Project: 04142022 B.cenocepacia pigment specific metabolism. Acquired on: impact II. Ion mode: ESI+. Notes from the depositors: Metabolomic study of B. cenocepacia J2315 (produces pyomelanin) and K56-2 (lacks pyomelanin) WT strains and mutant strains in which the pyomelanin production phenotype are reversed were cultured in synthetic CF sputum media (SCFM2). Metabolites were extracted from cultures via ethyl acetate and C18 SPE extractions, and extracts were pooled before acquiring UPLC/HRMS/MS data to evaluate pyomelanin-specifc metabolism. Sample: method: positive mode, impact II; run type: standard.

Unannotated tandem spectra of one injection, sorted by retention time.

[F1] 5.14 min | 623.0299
| m/z | rel. int. |
|---|---|
| 269.9376 | 14 |
| 289.9419 | 16 |
| 331.9546 | 26 |
| 351.9605 | 15 |
| 353.9575 | 12 |
| 393.9706 | 41 |
| 413.9774 | 27 |
| 415.9743 | 19 |
| 455.9875 | 26 |
| 475.9940 | 23 |
| 477.9907 | 39 |
| 540.0056 | 70 |
| 558.0176 | 34 |
| 623.0311 | 100 |

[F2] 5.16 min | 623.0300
| m/z | rel. int. |
|---|---|
| 269.9385 | 15 |
| 289.9439 | 25 |
| 331.9538 | 27 |
| 351.9586 | 22 |
| 393.9713 | 43 |
| 413.9780 | 34 |
| 415.9725 | 22 |
| 455.9876 | 32 |
| 475.9950 | 33 |
| 477.9908 | 51 |
| 540.0067 | 82 |
| 541.0058 | 14 |
| 558.0167 | 28 |
| 623.0318 | 100 |

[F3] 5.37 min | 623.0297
| m/z | rel. int. |
|---|---|
| 125.9912 | 17 |
| 269.9356 | 15 |
| 289.9429 | 20 |
| 331.9530 | 29 |
| 351.9602 | 22 |
| 393.9706 | 48 |
| 413.9768 | 30 |
| 415.9752 | 22 |
| 455.9878 | 31 |
| 475.9931 | 40 |
| 477.9899 | 46 |
| 540.0064 | 88 |
| 558.0183 | 29 |
| 623.0322 | 100 |

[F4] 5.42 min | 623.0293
| m/z | rel. int. |
|---|---|
| 289.9429 | 26 |
| 290.9273 | 19 |
| 291.9395 | 18 |
| 331.9530 | 33 |
| 351.9616 | 27 |
| 393.9706 | 67 |
| 413.9774 | 32 |
| 415.9722 | 29 |
| 455.9863 | 39 |
| 475.9923 | 28 |
| 477.9886 | 50 |
| 540.0067 | 100 |
| 558.0165 | 34 |
| 623.0304 | 96 |

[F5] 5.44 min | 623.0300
| m/z | rel. int. |
|---|---|
| 125.9921 | 16 |
| 289.9442 | 22 |
| 331.9536 | 37 |
| 351.9606 | 27 |
| 353.9566 | 19 |
| 393.9707 | 53 |
| 413.9773 | 33 |
| 415.9736 | 30 |
| 455.9889 | 35 |
| 475.9940 | 40 |
| 477.9899 | 52 |
| 540.0068 | 94 |
| 558.0169 | 28 |
| 623.0327 | 100 |

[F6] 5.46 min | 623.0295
| m/z | rel. int. |
|---|---|
| 269.9366 | 15 |
| 289.9448 | 22 |
| 291.9381 | 15 |
| 331.9538 | 27 |
| 351.9599 | 23 |
| 393.9707 | 50 |
| 413.9769 | 28 |
| 415.9730 | 24 |
| 455.9886 | 32 |
| 475.9937 | 34 |
| 477.9906 | 47 |
| 540.0070 | 84 |
| 558.0174 | 27 |
| 623.0308 | 100 |

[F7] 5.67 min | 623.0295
| m/z | rel. int. |
|---|---|
| 269.9369 | 14 |
| 289.9446 | 20 |
| 311.9471 | 11 |
| 331.9551 | 21 |
| 351.9584 | 20 |
| 393.9713 | 38 |
| 413.9781 | 22 |
| 415.9738 | 22 |
| 455.9875 | 29 |
| 475.9948 | 25 |
| 477.9907 | 36 |
| 540.0070 | 85 |
| 558.0161 | 33 |
| 623.0313 | 100 |

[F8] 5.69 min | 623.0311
| m/z | rel. int. |
|---|---|
| 125.9909 | 16 |
| 289.9427 | 20 |
| 290.9268 | 20 |
| 331.9546 | 47 |
| 351.9594 | 21 |
| 393.9701 | 55 |
| 413.9766 | 28 |
| 415.9726 | 27 |
| 455.9875 | 34 |
| 475.9936 | 47 |
| 477.9899 | 51 |
| 540.0071 | 99 |
| 558.0190 | 28 |
| 623.0312 | 100 |

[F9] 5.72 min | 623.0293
| m/z | rel. int. |
|---|---|
| 125.9913 | 16 |
| 289.9427 | 23 |
| 290.9261 | 16 |
| 331.9547 | 23 |
| 351.9594 | 30 |
| 393.9706 | 48 |
| 413.9770 | 31 |
| 415.9737 | 23 |
| 455.9877 | 40 |
| 475.9936 | 34 |
| 477.9902 | 61 |
| 540.0070 | 100 |
| 558.0172 | 32 |
| 623.0316 | 95 |

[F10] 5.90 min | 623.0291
| m/z | rel. int. |
|---|---|
| 289.9420 | 22 |
| 291.9390 | 14 |
| 331.9551 | 36 |
| 333.9489 | 15 |
| 351.9583 | 17 |
| 393.9702 | 51 |
| 413.9769 | 30 |
| 415.9741 | 21 |
| 455.9873 | 35 |
| 475.9942 | 33 |
| 477.9901 | 41 |
| 540.0062 | 100 |
| 558.0172 | 27 |
| 623.0318 | 97 |

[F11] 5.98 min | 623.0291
| m/z | rel. int. |
|---|---|
| 125.9907 | 16 |
| 289.9416 | 17 |
| 311.0809 | 34 |
| 331.9544 | 28 |
| 351.9608 | 19 |
| 393.9698 | 35 |
| 413.9777 | 26 |
| 415.9725 | 17 |
| 455.9862 | 30 |
| 475.9937 | 32 |
| 477.9901 | 37 |
| 540.0062 | 74 |
| 558.0162 | 31 |
| 623.0303 | 100 |

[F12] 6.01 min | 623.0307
| m/z | rel. int. |
|---|---|
| 156.0103 | 8 |
| 156.0769 | 9 |
| 311.0804 | 100 |
| 312.0827 | 20 |
| 313.0798 | 7 |
| 331.9527 | 11 |
| 393.9709 | 13 |
| 413.9779 | 7 |
| 455.9866 | 13 |
| 475.9975 | 9 |
| 477.9905 | 16 |
| 540.0076 | 29 |
| 558.0149 | 12 |
| 623.0305 | 35 |

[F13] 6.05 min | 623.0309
| m/z | rel. int. |
|---|---|
| 289.9420 | 15 |
| 311.0796 | 100 |
| 312.0831 | 20 |
| 331.9546 | 13 |
| 351.9602 | 13 |
| 393.9703 | 28 |
| 413.9753 | 17 |
| 415.9744 | 13 |
| 455.9862 | 19 |
| 475.9934 | 18 |
| 477.9895 | 27 |
| 540.0062 | 50 |
| 558.0151 | 20 |
| 623.0298 | 63 |

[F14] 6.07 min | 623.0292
| m/z | rel. int. |
|---|---|
| 289.9439 | 18 |
| 311.0800 | 98 |
| 312.0844 | 20 |
| 331.9535 | 25 |
| 351.9589 | 21 |
| 393.9711 | 33 |
| 413.9742 | 29 |
| 415.9715 | 20 |
| 455.9872 | 30 |
| 475.9919 | 29 |
| 477.9880 | 40 |
| 540.0064 | 73 |
| 558.0174 | 26 |
| 623.0308 | 100 |

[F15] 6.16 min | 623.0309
| m/z | rel. int. |
|---|---|
| 125.9908 | 18 |
| 289.9430 | 17 |
| 311.0813 | 50 |
| 331.9528 | 37 |
| 351.9614 | 27 |
| 393.9715 | 48 |
| 413.9782 | 28 |
| 415.9729 | 30 |
| 455.9863 | 42 |
| 475.9937 | 37 |
| 477.9915 | 62 |
| 540.0077 | 77 |
| 558.0170 | 31 |
| 623.0316 | 100 |

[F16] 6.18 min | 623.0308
| m/z | rel. int. |
|---|---|
| 289.9424 | 22 |
| 290.9261 | 18 |
| 291.9387 | 19 |
| 331.9540 | 39 |
| 351.9605 | 23 |
| 393.9711 | 60 |
| 413.9752 | 37 |
| 415.9730 | 26 |
| 455.9877 | 38 |
| 475.9939 | 35 |
| 477.9897 | 47 |
| 540.0063 | 95 |
| 558.0151 | 39 |
| 623.0309 | 100 |

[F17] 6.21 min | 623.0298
| m/z | rel. int. |
|---|---|
| 125.9903 | 14 |
| 289.9419 | 16 |
| 331.9539 | 26 |
| 351.9599 | 19 |
| 353.9560 | 12 |
| 393.9708 | 39 |
| 413.9790 | 27 |
| 415.9730 | 23 |
| 455.9865 | 28 |
| 475.9934 | 35 |
| 477.9901 | 39 |
| 540.0070 | 78 |
| 558.0160 | 35 |
| 623.0300 | 100 |

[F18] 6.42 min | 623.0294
| m/z | rel. int. |
|---|---|
| 125.9907 | 16 |
| 289.9429 | 19 |
| 331.9543 | 23 |
| 351.9595 | 14 |
| 393.9705 | 39 |
| 413.9771 | 26 |
| 415.9736 | 26 |
| 455.9888 | 33 |
| 475.9956 | 36 |
| 477.9907 | 37 |
| 540.0063 | 90 |
| 541.0102 | 15 |
| 558.0181 | 35 |
| 623.0322 | 100 |

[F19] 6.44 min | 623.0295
| m/z | rel. int. |
|---|---|
| 125.9911 | 16 |
| 289.9446 | 19 |
| 290.9286 | 14 |
| 331.9549 | 31 |
| 351.9611 | 17 |
| 393.9707 | 44 |
| 413.9771 | 29 |
| 415.9720 | 21 |
| 455.9864 | 28 |
| 475.9922 | 39 |
| 477.9890 | 47 |
| 540.0057 | 89 |
| 558.0152 | 34 |
| 623.0302 | 100 |

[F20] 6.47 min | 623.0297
| m/z | rel. int. |
|---|---|
| 289.9439 | 13 |
| 290.9262 | 12 |
| 331.9545 | 19 |
| 351.9590 | 17 |
| 393.9703 | 34 |
| 413.9785 | 24 |
| 415.9707 | 19 |
| 455.9883 | 27 |
| 457.9815 | 12 |
| 475.9937 | 34 |
| 477.9900 | 43 |
| 540.0059 | 77 |
| 558.0175 | 24 |
| 623.0314 | 100 |

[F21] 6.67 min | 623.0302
| m/z | rel. int. |
|---|---|
| 125.9906 | 17 |
| 269.9366 | 17 |
| 289.9439 | 16 |
| 331.9530 | 28 |
| 351.9598 | 26 |
| 393.9696 | 50 |
| 413.9783 | 31 |
| 415.9752 | 25 |
| 455.9884 | 37 |
| 475.9940 | 38 |
| 477.9893 | 52 |
| 540.0068 | 90 |
| 558.0160 | 32 |
| 623.0316 | 100 |

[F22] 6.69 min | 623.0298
| m/z | rel. int. |
|---|---|
| 125.9911 | 19 |
| 289.9430 | 31 |
| 290.9275 | 17 |
| 331.9531 | 38 |
| 351.9601 | 28 |
| 393.9707 | 57 |
| 413.9767 | 34 |
| 415.9741 | 24 |
| 455.9882 | 46 |
| 475.9943 | 43 |
| 477.9903 | 67 |
| 540.0068 | 99 |
| 558.0182 | 44 |
| 623.0318 | 100 |

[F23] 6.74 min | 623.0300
| m/z | rel. int. |
|---|---|
| 125.9908 | 13 |
| 289.9442 | 16 |
| 291.9379 | 13 |
| 331.9543 | 29 |
| 351.9601 | 16 |
| 393.9711 | 38 |
| 413.9750 | 25 |
| 415.9722 | 27 |
| 455.9875 | 26 |
| 475.9931 | 32 |
| 477.9898 | 47 |
| 540.0056 | 78 |
| 558.0162 | 26 |
| 623.0314 | 100 |

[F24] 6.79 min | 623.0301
| m/z | rel. int. |
|---|---|
| 125.9916 | 11 |
| 289.9435 | 13 |
| 331.9553 | 23 |
| 351.9596 | 19 |
| 393.9711 | 40 |
| 413.9786 | 25 |
| 415.9731 | 20 |
| 455.9886 | 24 |
| 475.9933 | 30 |
| 477.9903 | 41 |
| 540.0068 | 81 |
| 541.0128 | 12 |
| 558.0172 | 31 |
| 623.0328 | 100 |

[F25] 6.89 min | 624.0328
| m/z | rel. int. |
|---|---|
| 269.9362 | 3 |
| 289.9441 | 3 |
| 331.9543 | 4 |
| 351.9603 | 3 |
| 393.9695 | 5 |
| 413.9775 | 4 |
| 415.9720 | 3 |
| 455.9867 | 3 |
| 475.9939 | 4 |
| 477.9912 | 6 |
| 540.0051 | 10 |
| 558.0179 | 4 |
| 622.0281 | 100 |
| 624.0331 | 3 |

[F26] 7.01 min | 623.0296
| m/z | rel. int. |
|---|---|
| 269.9375 | 18 |
| 289.9440 | 18 |
| 290.9282 | 13 |
| 331.9539 | 27 |
| 351.9600 | 16 |
| 393.9715 | 51 |
| 413.9780 | 27 |
| 415.9727 | 25 |
| 455.9881 | 31 |
| 475.9932 | 34 |
| 477.9896 | 42 |
| 540.0068 | 85 |
| 558.0163 | 37 |
| 623.0311 | 100 |

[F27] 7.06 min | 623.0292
| m/z | rel. int. |
|---|---|
| 269.9374 | 20 |
| 289.9435 | 21 |
| 291.9387 | 19 |
| 331.9536 | 33 |
| 351.9592 | 21 |
| 393.9714 | 63 |
| 413.9766 | 30 |
| 415.9725 | 26 |
| 455.9870 | 37 |
| 475.9950 | 36 |
| 477.9916 | 61 |
| 540.0068 | 100 |
| 558.0193 | 38 |
| 623.0320 | 97 |

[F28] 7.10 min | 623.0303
| m/z | rel. int. |
|---|---|
| 125.9912 | 14 |
| 289.9429 | 16 |
| 331.9543 | 33 |
| 351.9594 | 25 |
| 393.9703 | 49 |
| 413.9765 | 26 |
| 415.9719 | 27 |
| 455.9870 | 39 |
| 457.9848 | 14 |
| 475.9935 | 42 |
| 477.9894 | 56 |
| 540.0070 | 100 |
| 558.0154 | 37 |
| 623.0302 | 99 |

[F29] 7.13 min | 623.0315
| m/z | rel. int. |
|---|---|
| 289.9438 | 18 |
| 290.9261 | 13 |
| 291.9387 | 13 |
| 331.9551 | 29 |
| 351.9589 | 18 |
| 393.9704 | 42 |
| 413.9777 | 27 |
| 415.9724 | 21 |
| 455.9876 | 31 |
| 475.9942 | 28 |
| 477.9887 | 38 |
| 540.0065 | 76 |
| 558.0178 | 26 |
| 623.0305 | 100 |

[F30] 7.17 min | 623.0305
| m/z | rel. int. |
|---|---|
| 125.9917 | 17 |
| 289.9441 | 22 |
| 290.9284 | 16 |
| 331.9543 | 39 |
| 351.9600 | 27 |
| 393.9716 | 58 |
| 413.9763 | 36 |
| 415.9728 | 33 |
| 455.9890 | 34 |
| 475.9955 | 41 |
| 477.9895 | 47 |
| 540.0071 | 97 |
| 558.0179 | 31 |
| 623.0323 | 100 |

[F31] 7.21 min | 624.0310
| m/z | rel. int. |
|---|---|
| 289.9426 | 4 |
| 331.9531 | 4 |
| 351.9591 | 3 |
| 393.9713 | 6 |
| 413.9764 | 4 |
| 415.9753 | 3 |
| 455.9866 | 3 |
| 475.9929 | 3 |
| 477.9906 | 7 |
| 540.0080 | 12 |
| 558.0182 | 5 |
| 622.0283 | 100 |
| 624.0315 | 4 |

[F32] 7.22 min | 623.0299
| m/z | rel. int. |
|---|---|
| 269.9372 | 14 |
| 289.9430 | 18 |
| 290.9275 | 14 |
| 331.9540 | 31 |
| 351.9598 | 20 |
| 393.9725 | 42 |
| 413.9764 | 21 |
| 415.9743 | 21 |
| 455.9868 | 27 |
| 475.9940 | 32 |
| 477.9906 | 44 |
| 540.0067 | 76 |
| 558.0162 | 31 |
| 623.0324 | 100 |

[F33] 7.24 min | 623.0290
| m/z | rel. int. |
|---|---|
| 125.9910 | 15 |
| 289.9431 | 16 |
| 331.9544 | 27 |
| 351.9590 | 17 |
| 393.9711 | 35 |
| 413.9762 | 22 |
| 415.9728 | 20 |
| 455.9892 | 24 |
| 475.9925 | 27 |
| 477.9892 | 40 |
| 540.0063 | 73 |
| 541.0060 | 12 |
| 558.0161 | 26 |
| 623.0318 | 100 |

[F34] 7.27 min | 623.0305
| m/z | rel. int. |
|---|---|
| 269.9362 | 12 |
| 289.9430 | 17 |
| 329.9582 | 11 |
| 331.9532 | 24 |
| 351.9603 | 16 |
| 393.9714 | 36 |
| 413.9774 | 24 |
| 415.9749 | 18 |
| 455.9876 | 28 |
| 475.9928 | 32 |
| 477.9914 | 43 |
| 540.0068 | 75 |
| 558.0165 | 23 |
| 623.0320 | 100 |

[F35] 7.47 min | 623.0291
| m/z | rel. int. |
|---|---|
| 125.9906 | 13 |
| 289.9425 | 18 |
| 331.9550 | 28 |
| 351.9624 | 19 |
| 353.9559 | 12 |
| 393.9712 | 47 |
| 413.9797 | 20 |
| 415.9735 | 22 |
| 455.9884 | 33 |
| 475.9939 | 30 |
| 477.9893 | 43 |
| 540.0071 | 81 |
| 558.0164 | 28 |
| 623.0322 | 100 |

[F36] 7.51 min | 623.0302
| m/z | rel. int. |
|---|---|
| 269.9371 | 12 |
| 289.9444 | 17 |
| 329.9575 | 10 |
| 331.9538 | 25 |
| 351.9608 | 17 |
| 393.9706 | 39 |
| 413.9762 | 23 |
| 415.9715 | 21 |
| 455.9868 | 25 |
| 475.9939 | 28 |
| 477.9904 | 48 |
| 540.0063 | 85 |
| 558.0190 | 22 |
| 623.0317 | 100 |

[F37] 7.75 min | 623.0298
| m/z | rel. int. |
|---|---|
| 125.9913 | 13 |
| 269.9381 | 15 |
| 289.9458 | 12 |
| 331.9544 | 21 |
| 351.9600 | 15 |
| 393.9721 | 39 |
| 413.9783 | 25 |
| 415.9729 | 20 |
| 455.9886 | 25 |
| 475.9942 | 28 |
| 477.9895 | 39 |
| 540.0067 | 87 |
| 558.0174 | 29 |
| 623.0313 | 100 |

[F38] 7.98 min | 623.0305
| m/z | rel. int. |
|---|---|
| 289.9436 | 14 |
| 331.9536 | 25 |
| 351.9598 | 23 |
| 393.9702 | 45 |
| 395.9666 | 13 |
| 413.9756 | 35 |
| 415.9730 | 16 |
| 455.9884 | 28 |
| 475.9937 | 29 |
| 477.9901 | 47 |
| 540.0059 | 88 |
| 541.0098 | 15 |
| 558.0175 | 35 |
| 623.0306 | 100 |

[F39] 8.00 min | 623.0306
| m/z | rel. int. |
|---|---|
| 125.9912 | 14 |
| 269.9365 | 13 |
| 289.9422 | 14 |
| 331.9556 | 28 |
| 351.9598 | 16 |
| 393.9723 | 35 |
| 413.9780 | 27 |
| 415.9730 | 25 |
| 455.9893 | 28 |
| 475.9954 | 34 |
| 477.9895 | 39 |
| 540.0068 | 73 |
| 558.0182 | 25 |
| 623.0319 | 100 |

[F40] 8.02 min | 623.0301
| m/z | rel. int. |
|---|---|
| 289.9409 | 19 |
| 290.9271 | 14 |
| 291.9387 | 13 |
| 331.9541 | 26 |
| 351.9615 | 15 |
| 393.9707 | 44 |
| 413.9756 | 25 |
| 415.9718 | 32 |
| 455.9881 | 24 |
| 475.9919 | 40 |
| 477.9901 | 40 |
| 540.0065 | 83 |
| 558.0165 | 27 |
| 623.0320 | 100 |

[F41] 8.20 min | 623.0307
| m/z | rel. int. |
|---|---|
| 125.9918 | 12 |
| 289.9431 | 16 |
| 331.9535 | 28 |
| 351.9606 | 23 |
| 393.9710 | 43 |
| 413.9759 | 21 |
| 415.9725 | 13 |
| 455.9881 | 29 |
| 475.9940 | 37 |
| 477.9889 | 48 |
| 540.0056 | 77 |
| 541.0060 | 14 |
| 558.0187 | 28 |
| 623.0317 | 100 |

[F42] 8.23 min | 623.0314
| m/z | rel. int. |
|---|---|
| 125.9917 | 11 |
| 289.9424 | 16 |
| 291.9386 | 12 |
| 331.9552 | 22 |
| 351.9615 | 17 |
| 393.9706 | 33 |
| 413.9773 | 22 |
| 415.9711 | 21 |
| 455.9877 | 23 |
| 475.9937 | 26 |
| 477.9884 | 36 |
| 540.0062 | 68 |
| 558.0153 | 28 |
| 623.0300 | 100 |

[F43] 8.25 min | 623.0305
| m/z | rel. int. |
|---|---|
| 269.9361 | 12 |
| 287.9473 | 12 |
| 289.9449 | 18 |
| 331.9540 | 28 |
| 351.9590 | 16 |
| 393.9691 | 40 |
| 413.9774 | 26 |
| 415.9729 | 22 |
| 455.9872 | 30 |
| 475.9936 | 33 |
| 477.9889 | 39 |
| 540.0063 | 96 |
| 558.0154 | 34 |
| 623.0316 | 100 |

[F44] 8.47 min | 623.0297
| m/z | rel. int. |
|---|---|
| 269.9370 | 13 |
| 274.9303 | 13 |
| 289.9437 | 17 |
| 331.9531 | 25 |
| 351.9608 | 14 |
| 393.9707 | 38 |
| 413.9785 | 25 |
| 415.9731 | 20 |
| 455.9897 | 23 |
| 475.9958 | 28 |
| 477.9904 | 45 |
| 540.0084 | 71 |
| 558.0183 | 24 |
| 623.0327 | 100 |

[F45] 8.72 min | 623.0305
| m/z | rel. int. |
|---|---|
| 125.9915 | 14 |
| 269.9362 | 11 |
| 289.9420 | 17 |
| 331.9539 | 23 |
| 351.9595 | 19 |
| 393.9702 | 39 |
| 413.9768 | 20 |
| 415.9730 | 18 |
| 455.9888 | 31 |
| 475.9943 | 26 |
| 477.9901 | 37 |
| 540.0068 | 78 |
| 558.0190 | 34 |
| 623.0324 | 100 |

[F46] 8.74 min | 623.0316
| m/z | rel. int. |
|---|---|
| 269.9378 | 15 |
| 289.9420 | 16 |
| 331.9537 | 25 |
| 351.9590 | 26 |
| 373.9637 | 14 |
| 393.9719 | 48 |
| 413.9773 | 32 |
| 415.9709 | 24 |
| 455.9888 | 34 |
| 475.9946 | 34 |
| 477.9913 | 44 |
| 540.0077 | 93 |
| 558.0175 | 34 |
| 623.0306 | 100 |

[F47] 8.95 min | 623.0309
| m/z | rel. int. |
|---|---|
| 269.9365 | 13 |
| 289.9418 | 15 |
| 291.9384 | 15 |
| 331.9547 | 24 |
| 351.9597 | 13 |
| 393.9710 | 39 |
| 413.9782 | 21 |
| 415.9721 | 21 |
| 455.9879 | 29 |
| 475.9956 | 35 |
| 477.9903 | 40 |
| 540.0054 | 73 |
| 558.0160 | 28 |
| 623.0318 | 100 |

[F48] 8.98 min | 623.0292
| m/z | rel. int. |
|---|---|
| 125.9909 | 13 |
| 269.9383 | 15 |
| 289.9446 | 18 |
| 331.9545 | 27 |
| 351.9578 | 15 |
| 393.9711 | 43 |
| 413.9769 | 29 |
| 415.9723 | 26 |
| 455.9864 | 30 |
| 475.9933 | 38 |
| 477.9881 | 48 |
| 540.0074 | 82 |
| 558.0179 | 24 |
| 623.0324 | 100 |

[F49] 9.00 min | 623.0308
| m/z | rel. int. |
|---|---|
| 125.9918 | 19 |
| 269.9371 | 21 |
| 289.9433 | 25 |
| 331.9539 | 45 |
| 351.9595 | 33 |
| 393.9711 | 55 |
| 413.9773 | 41 |
| 415.9734 | 27 |
| 455.9870 | 39 |
| 475.9947 | 41 |
| 477.9898 | 65 |
| 540.0057 | 96 |
| 558.0175 | 42 |
| 623.0322 | 100 |

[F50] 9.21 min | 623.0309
| m/z | rel. int. |
|---|---|
| 125.9910 | 12 |
| 269.9387 | 15 |
| 289.9427 | 19 |
| 331.9518 | 24 |
| 351.9584 | 17 |
| 393.9719 | 42 |
| 413.9765 | 23 |
| 415.9734 | 25 |
| 455.9885 | 29 |
| 475.9924 | 35 |
| 477.9882 | 44 |
| 540.0074 | 72 |
| 558.0157 | 31 |
| 623.0307 | 100 |

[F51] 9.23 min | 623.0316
| m/z | rel. int. |
|---|---|
| 125.9910 | 18 |
| 269.9367 | 14 |
| 291.9381 | 14 |
| 331.9534 | 21 |
| 351.9594 | 18 |
| 393.9721 | 38 |
| 413.9780 | 29 |
| 415.9736 | 25 |
| 455.9880 | 25 |
| 475.9925 | 30 |
| 477.9898 | 39 |
| 540.0063 | 76 |
| 558.0173 | 31 |
| 623.0325 | 100 |

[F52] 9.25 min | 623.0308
| m/z | rel. int. |
|---|---|
| 125.9920 | 17 |
| 186.9619 | 13 |
| 289.9442 | 17 |
| 331.9538 | 33 |
| 351.9607 | 19 |
| 393.9711 | 59 |
| 413.9770 | 30 |
| 415.9725 | 27 |
| 455.9877 | 32 |
| 475.9955 | 38 |
| 477.9894 | 47 |
| 540.0069 | 84 |
| 558.0184 | 31 |
| 623.0318 | 100 |

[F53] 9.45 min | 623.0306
| m/z | rel. int. |
|---|---|
| 269.9366 | 11 |
| 289.9426 | 16 |
| 311.9486 | 10 |
| 331.9547 | 19 |
| 351.9602 | 16 |
| 393.9702 | 37 |
| 413.9781 | 18 |
| 415.9727 | 22 |
| 455.9871 | 22 |
| 475.9945 | 24 |
| 477.9891 | 43 |
| 540.0063 | 71 |
| 558.0177 | 28 |
| 623.0320 | 100 |

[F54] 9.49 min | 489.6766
| m/z | rel. int. |
|---|---|
| 268.0971 | 23 |
| 269.1004 | 5 |
| 305.0805 | 15 |
| 314.0866 | 15 |
| 319.0967 | 39 |
| 320.1003 | 4 |
| 328.1024 | 33 |
| 329.1057 | 3 |
| 333.1119 | 58 |
| 334.1148 | 5 |
| 342.1181 | 44 |
| 343.1210 | 4 |
| 370.0959 | 4 |
| 489.6768 | 100 |

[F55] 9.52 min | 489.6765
| m/z | rel. int. |
|---|---|
| 268.0968 | 23 |
| 269.0999 | 4 |
| 305.0808 | 17 |
| 314.0864 | 17 |
| 319.0966 | 41 |
| 320.1001 | 4 |
| 328.1021 | 38 |
| 329.1048 | 3 |
| 333.1122 | 62 |
| 334.1136 | 5 |
| 342.1178 | 46 |
| 343.1206 | 4 |
| 370.0969 | 4 |
| 489.6763 | 100 |

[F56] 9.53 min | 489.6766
| m/z | rel. int. |
|---|---|
| 268.0963 | 27 |
| 269.0999 | 4 |
| 305.0805 | 15 |
| 314.0856 | 13 |
| 319.0961 | 42 |
| 320.0995 | 4 |
| 328.1021 | 36 |
| 329.1034 | 4 |
| 333.1116 | 62 |
| 334.1143 | 6 |
| 342.1176 | 43 |
| 343.1201 | 5 |
| 370.0972 | 4 |
| 489.6760 | 100 |

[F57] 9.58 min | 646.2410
| m/z | rel. int. |
|---|---|
| 268.0968 | 3 |
| 314.1383 | 3 |
| 333.1122 | 10 |
| 336.1205 | 100 |
| 337.1238 | 12 |
| 342.1181 | 8 |
| 489.6772 | 10 |
| 490.1783 | 6 |
| 490.6801 | 2 |

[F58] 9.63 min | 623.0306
| m/z | rel. int. |
|---|---|
| 269.9362 | 14 |
| 331.9550 | 26 |
| 336.1206 | 15 |
| 351.9621 | 16 |
| 393.9712 | 47 |
| 413.9764 | 31 |
| 415.9736 | 17 |
| 455.9894 | 33 |
| 475.9942 | 39 |
| 477.9883 | 44 |
| 540.0071 | 85 |
| 558.0174 | 25 |
| 623.0326 | 100 |

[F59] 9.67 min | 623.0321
| m/z | rel. int. |
|---|---|
| 289.9444 | 17 |
| 331.9541 | 34 |
| 351.9611 | 18 |
| 393.9708 | 37 |
| 413.9757 | 24 |
| 415.9741 | 17 |
| 455.9885 | 33 |
| 475.9946 | 36 |
| 477.9921 | 35 |
| 540.0063 | 83 |
| 558.0167 | 33 |
| 623.0323 | 100 |

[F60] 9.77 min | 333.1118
| m/z | rel. int. |
|---|---|
| 268.0970 | 100 |
| 333.1111 | 42 |
